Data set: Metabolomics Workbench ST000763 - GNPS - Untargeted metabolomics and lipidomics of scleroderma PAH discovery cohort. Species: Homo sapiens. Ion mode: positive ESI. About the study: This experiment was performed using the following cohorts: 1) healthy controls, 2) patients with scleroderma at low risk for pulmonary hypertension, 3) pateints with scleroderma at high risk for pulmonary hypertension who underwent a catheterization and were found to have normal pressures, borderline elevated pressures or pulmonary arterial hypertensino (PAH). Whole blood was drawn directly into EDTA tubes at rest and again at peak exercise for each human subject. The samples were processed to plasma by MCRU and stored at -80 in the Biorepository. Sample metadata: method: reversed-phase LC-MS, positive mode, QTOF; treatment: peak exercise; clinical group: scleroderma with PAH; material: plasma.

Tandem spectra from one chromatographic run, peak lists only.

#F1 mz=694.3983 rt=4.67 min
74.0984|13
509.1864|1
565.2464|1
579.5297|10
621.3074|4
694.3984|100

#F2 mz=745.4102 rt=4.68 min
124.0855|3
125.0710|5
125.1078|37
184.0721|44
219.1738|5
337.2728|2
621.2930|3
621.3214|7
622.3259|2
623.3192|2
643.2952|45
644.2997|100
685.3771|3
710.1992|3
727.5096|2

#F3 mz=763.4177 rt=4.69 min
143.1178|40
143.1539|100
184.0726|3
621.3105|6
643.2877|6
701.0593|3
703.3007|50
721.3138|4
722.2554|5

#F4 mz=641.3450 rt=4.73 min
455.1280|3
456.1313|3
510.1875|2
511.1899|10
512.1933|14
567.2518|5
568.2554|15
623.3157|5
624.3182|100
641.3451|21

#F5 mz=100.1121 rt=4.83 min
53.0429|3
55.0582|100
83.0882|85
100.1146|80

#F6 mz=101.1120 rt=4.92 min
53.0393|1
54.0490|3
55.0564|14
56.0614|29
59.0632|22
60.0487|1
60.0740|1
83.0887|5
84.0905|31
101.1115|100

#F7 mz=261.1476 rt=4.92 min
88.0720|6
98.9759|100
99.9771|3
99.9845|10
140.0012|30
141.0049|21
141.0327|8
158.9945|18
159.0322|14
159.9981|18
160.0379|22
178.0614|2
200.9716|5
201.0262|10
201.0522|5
201.0613|10
244.0999|23

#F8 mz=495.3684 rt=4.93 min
100.1123|9
125.0629|9
139.0460|2
153.0533|25
169.0506|4
237.1379|4
333.3136|5
335.2593|2
374.9528|2
381.3422|2
408.2419|4
413.2664|92
413.2963|6
419.3253|3
419.3532|100
435.3502|9
477.4328|3
495.3680|99

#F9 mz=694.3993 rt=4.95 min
74.0986|7
407.2543|2
579.5317|53
694.3967|100

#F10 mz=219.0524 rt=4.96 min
54.9887|10
71.9576|3
98.9752|100
158.9949|14
159.0317|40
177.0398|4
177.0714|2
203.1480|7
219.0518|5

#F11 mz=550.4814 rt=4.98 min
88.0767|8
88.1140|26
197.1415|5
318.1124|8
319.1935|10
382.1212|4
437.1887|9
438.1891|20
463.2920|5
467.2253|5
490.2130|4
490.2575|29
494.2499|41
497.4346|8
533.2863|5
533.4099|8
533.4631|17
550.4869|100

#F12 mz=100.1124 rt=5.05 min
53.0426|4
55.0577|100
83.0877|74
100.1144|67

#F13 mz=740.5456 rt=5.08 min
88.1148|7
350.3403|2
501.3505|1
514.4521|3
515.4597|3
557.4661|1
616.4071|1
617.4059|2
638.4476|5
639.4557|6
653.4769|2
680.5595|4
681.4620|2
682.5553|4
697.5255|19
698.5261|21
722.4974|2
740.5416|100

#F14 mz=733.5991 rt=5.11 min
184.0727|28
675.5432|100
733.5897|25

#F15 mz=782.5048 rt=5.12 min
184.0731|23
514.4597|11
599.4968|3
617.4058|3
638.4491|23
697.5260|100
720.5192|3
723.4855|3
764.5605|4

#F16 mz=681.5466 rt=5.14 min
59.0626|2
223.0563|1
271.2006|1
335.1778|1
453.1238|1
468.4746|2
474.4704|1
492.4815|1
498.4881|14
509.1872|4
565.2457|3
608.3979|1
621.3122|25
621.4029|2
622.4775|27
639.3304|1
664.4522|2
681.5500|100

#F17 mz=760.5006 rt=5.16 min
184.0730|100
185.0736|6
186.0795|4
760.4999|68

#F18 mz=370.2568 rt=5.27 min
81.0810|2
100.1163|2
118.9212|2
136.9280|1
162.9466|22
166.0640|2
184.0709|1
222.0193|9
240.0217|1
262.2541|9
294.2062|3
325.2803|4
328.1793|1
353.2013|1
353.3407|3
361.2539|17
361.2842|1
370.2564|100

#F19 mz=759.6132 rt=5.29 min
184.0729|25
701.5588|100

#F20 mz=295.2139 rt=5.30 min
58.0669|10
59.0618|10
85.0675|8
133.1061|15
161.0924|11
169.0947|20
192.1106|9
194.1308|9
204.1021|9
204.1150|9
212.1055|10
212.1353|24
212.1846|13
222.1299|16
239.1286|14
253.1698|69
253.1977|18
295.2151|100

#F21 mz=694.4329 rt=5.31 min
74.0980|5
100.1145|2
219.1747|7
220.1795|3
539.3059|2
579.5333|91
595.3561|4
621.3456|26
677.4857|2
694.4324|100

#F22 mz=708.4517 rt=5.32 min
88.1134|10
525.5024|2
621.3455|22
649.4913|2
708.4449|100

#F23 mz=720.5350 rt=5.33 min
100.1127|3
621.3474|100
720.5309|14

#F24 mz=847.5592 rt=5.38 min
184.0736|1
219.1732|6
334.1743|2
552.3426|14
574.2523|3
606.2759|3
612.3585|2
630.3139|2
662.3460|1
686.3770|3
718.4036|4
723.5403|3
770.5104|20
774.4621|3
787.5244|2
798.5049|1
830.5261|17
847.5576|100

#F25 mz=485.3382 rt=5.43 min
59.0631|12
100.1121|2
454.2805|1
467.3506|3
468.3322|2
485.3414|100

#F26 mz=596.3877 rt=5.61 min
104.1057|3
327.0836|4
383.1433|11
439.2014|31
495.2647|33
551.3289|49
594.4652|2
596.3875|100

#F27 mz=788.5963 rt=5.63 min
184.0728|20
701.5540|2
730.5362|100
788.5983|83

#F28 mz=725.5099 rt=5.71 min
59.0629|2
542.4908|51
666.4837|100

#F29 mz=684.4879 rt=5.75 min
119.0862|17
399.3122|2
533.3798|4
643.2872|11
667.4565|100
684.4844|82

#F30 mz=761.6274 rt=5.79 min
184.0736|26
703.5740|100
761.6252|18

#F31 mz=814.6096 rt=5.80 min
184.0730|12
756.5540|100
814.6061|29

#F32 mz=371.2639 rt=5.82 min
104.1090|1
118.9193|2
119.0909|3
129.0562|4
136.9305|1
162.9457|17
184.0714|5
222.0205|4
239.1380|1
240.0250|2
252.1492|3
259.2008|1
264.2664|11
274.2513|1
312.1488|2
354.3962|2
362.2608|30
371.2655|100

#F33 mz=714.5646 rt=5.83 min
184.0740|26
502.4980|2
520.5140|3
542.4948|19
573.4893|27
666.4783|32
685.0327|3
703.5766|100
704.5856|3
714.5571|44

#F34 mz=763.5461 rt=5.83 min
184.0736|20
185.0766|6
186.0792|2
622.4882|2
666.4822|2
704.5818|14
705.5825|100
725.5607|8
733.5356|6
763.5518|18

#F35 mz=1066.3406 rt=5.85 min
184.0731|16
542.5012|2
666.4849|10
667.4836|3
703.5768|87
704.5770|43
725.5545|65
726.5663|27
1062.9525|2
1066.3429|100

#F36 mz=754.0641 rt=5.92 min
184.0732|24
502.3265|26
666.4617|6
694.5114|10
703.5716|26
709.5955|5
724.0594|5
725.5524|29
725.5801|11
726.5661|9
727.5615|5
728.5165|5
729.5262|4
733.8688|6
735.5552|4
745.4669|8
751.6020|4
754.0537|100

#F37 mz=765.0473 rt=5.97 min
184.0745|6
337.2733|5
542.4878|8
568.5070|20
595.4693|14
621.4863|9
623.5057|47
624.5076|24
666.4803|16
692.4942|27
706.5196|3
706.5453|14
719.4624|16
725.5577|55
745.4808|8
751.5734|100
752.5796|4
765.0432|67

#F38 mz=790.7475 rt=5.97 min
184.0742|9
369.3522|100
404.3889|33
604.5403|4
605.5460|8
607.4694|19
627.5375|5
692.4954|4
703.5730|4
731.4644|27
732.5601|3
732.6114|4
751.5446|3
751.5748|10
752.5758|12
769.4863|4
778.5330|4
790.7454|3

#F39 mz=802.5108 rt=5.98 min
184.0736|16
219.1747|28
220.1780|12
597.4853|4
619.4700|36
743.4616|45
744.5532|100
785.5316|7

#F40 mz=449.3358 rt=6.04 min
59.0624|67
350.1945|2
350.3441|11
366.1731|2
366.2150|2
449.3401|100

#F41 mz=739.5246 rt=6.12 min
556.5069|57
680.4987|100

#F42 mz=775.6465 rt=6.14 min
184.0735|22
717.5910|100
775.6414|21

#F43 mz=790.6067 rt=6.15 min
184.0731|18
649.5175|9
732.5541|100

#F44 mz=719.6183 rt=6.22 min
124.9997|2
184.0734|100
185.0763|33
186.0777|13
701.5874|5

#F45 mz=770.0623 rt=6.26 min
184.0737|10
579.5323|15
580.5395|100
581.5430|18
597.4861|4
598.4910|3
721.4792|5
722.4845|4
752.5506|6
753.5549|2
758.5710|31
759.5732|32
770.0616|9

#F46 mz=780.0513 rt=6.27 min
146.9833|3
184.0742|42
185.0766|5
575.5052|8
597.4865|28
721.4758|36
758.5724|53
759.5719|100
760.5783|46
780.0401|8

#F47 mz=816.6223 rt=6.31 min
184.0736|12
758.5701|100
816.6221|21

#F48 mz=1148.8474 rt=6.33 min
184.0732|8
597.4833|4
721.4724|6
722.4762|2
758.5695|74
759.5741|35
780.5490|100
781.5557|47
782.5662|3
1020.7231|2
1148.8375|92

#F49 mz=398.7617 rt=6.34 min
86.0996|2
125.0011|3
163.0162|3
166.0663|2
295.1963|10
319.1947|100
398.7643|28

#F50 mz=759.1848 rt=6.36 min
125.0003|4
184.0735|100
185.0767|11
757.1500|2

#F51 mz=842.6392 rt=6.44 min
184.0730|11
784.5856|100
842.6395|20

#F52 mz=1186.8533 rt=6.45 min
184.0733|7
758.5872|7
759.5736|6
780.5467|18
781.5527|14
782.5503|10
784.5876|57
785.5941|25
804.5466|11
805.5600|10
806.5680|61
807.5733|30
808.5806|17
809.5698|5
830.5467|7
830.5982|4
831.5854|6
1186.8511|100

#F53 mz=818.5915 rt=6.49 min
184.0727|14
185.0762|1
635.5039|4
731.6089|8
753.5876|2
759.4887|2
759.5116|1
759.5623|2
759.5960|1
760.5763|14
784.5837|5
785.5864|3
788.5595|1
806.5674|5
807.5709|1
809.5863|2
810.6033|1
818.5988|100

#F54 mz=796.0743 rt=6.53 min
124.9993|2
184.0731|100
185.0768|2
528.3477|2
601.5187|3
623.4990|10
624.5095|7
736.4952|2
747.4913|10
748.4995|11
766.5746|9
781.5598|2
784.5857|71
785.5900|65
786.6044|3
796.0719|27

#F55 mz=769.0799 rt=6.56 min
124.9996|5
184.0727|100
185.0766|19
186.0767|7
528.3372|5
570.5312|7
579.5309|4
623.4900|5
627.5246|18
628.5314|9
694.5165|15
731.6029|41
735.5745|7
747.4877|5
753.5872|66
756.5590|4
758.5793|4
769.0710|34

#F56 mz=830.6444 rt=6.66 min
184.0731|16
219.1752|2
647.4984|7
743.5759|4
771.4902|9
772.5857|100

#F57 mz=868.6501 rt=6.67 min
184.0732|10
768.5914|3
769.5938|2
810.6006|100
868.6483|24

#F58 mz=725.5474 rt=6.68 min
203.1796|5
204.1848|2
266.2845|5
267.2885|3
269.2264|3
270.2301|3
279.2674|4
280.2713|3
361.2745|79
362.2774|100
364.2609|61
365.2652|45
439.2989|2
484.2839|6
485.2878|10
583.5109|3
584.5122|56
707.5170|9

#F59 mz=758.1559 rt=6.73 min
124.9999|2
184.0728|100
185.0764|2
755.6021|3

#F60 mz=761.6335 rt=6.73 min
86.0979|4
124.9999|10
184.0722|100
184.8556|3
184.9600|5
185.0747|37
496.3379|3
497.3426|4
578.5224|3
759.1560|18

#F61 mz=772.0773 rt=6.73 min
146.9815|3
184.0733|45
185.0748|4
478.3240|2
504.3450|4
577.5180|4
578.5239|3
599.5016|11
600.5045|8
723.4897|15
724.4938|14
760.5828|99
761.5875|100
762.5938|4
772.0740|33

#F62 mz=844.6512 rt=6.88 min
184.0730|12
786.6002|100
844.6494|24

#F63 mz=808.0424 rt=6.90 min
146.9810|2
184.0728|50
185.0770|5
603.5310|5
625.5181|17
749.5087|27
786.6010|67
787.6041|100
788.6106|45

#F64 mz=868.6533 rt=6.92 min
184.0732|9
627.5396|2
628.5400|9
768.5529|2
769.5593|11
810.6011|100
868.6536|31

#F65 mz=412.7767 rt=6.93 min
163.0135|3
319.1946|100
323.2259|8
412.7776|35

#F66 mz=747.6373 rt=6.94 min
184.0725|24
185.0754|2
604.5383|12
605.5425|12
606.5439|58
747.6313|100

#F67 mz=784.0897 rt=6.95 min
184.0730|100
185.0755|6
603.5319|3
780.5652|3
781.5729|4
782.5772|3

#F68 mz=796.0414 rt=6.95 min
184.0731|51
185.0767|5
654.5526|32
655.5565|4
782.5728|4
786.6001|64
787.6015|100
788.6064|50

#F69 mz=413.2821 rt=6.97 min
86.0972|3
163.0156|2
301.1435|4
311.2944|2
319.1947|100
320.1979|56
321.2081|4
323.2243|7

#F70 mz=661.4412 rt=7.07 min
110.0728|1
381.1222|2
437.1834|4
493.2475|2
534.5239|5
549.2932|3
549.3181|10
549.3472|1
605.3765|19
661.4404|100

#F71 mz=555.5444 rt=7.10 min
253.2708|2
264.2664|11
265.2720|33
266.2743|21
267.2783|9
283.2848|2
284.2858|4
285.2876|3
507.5227|2
519.5245|8
535.5275|7
537.5342|100
555.5452|24

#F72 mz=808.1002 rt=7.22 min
184.0736|22
579.5367|30
580.5386|6
598.5543|9
624.5697|76
625.5201|16
625.5718|8
651.5287|6
720.5579|20
722.5430|14
748.5608|100
749.5098|15
749.5644|18
775.5173|8
781.6198|61
782.6242|9
784.5793|5
808.1013|53

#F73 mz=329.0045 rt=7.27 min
98.9864|100
174.9933|45
176.9923|20
251.0022|37
252.9973|39
329.0056|65

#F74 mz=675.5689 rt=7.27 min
59.0608|100
59.0675|85
184.0731|36
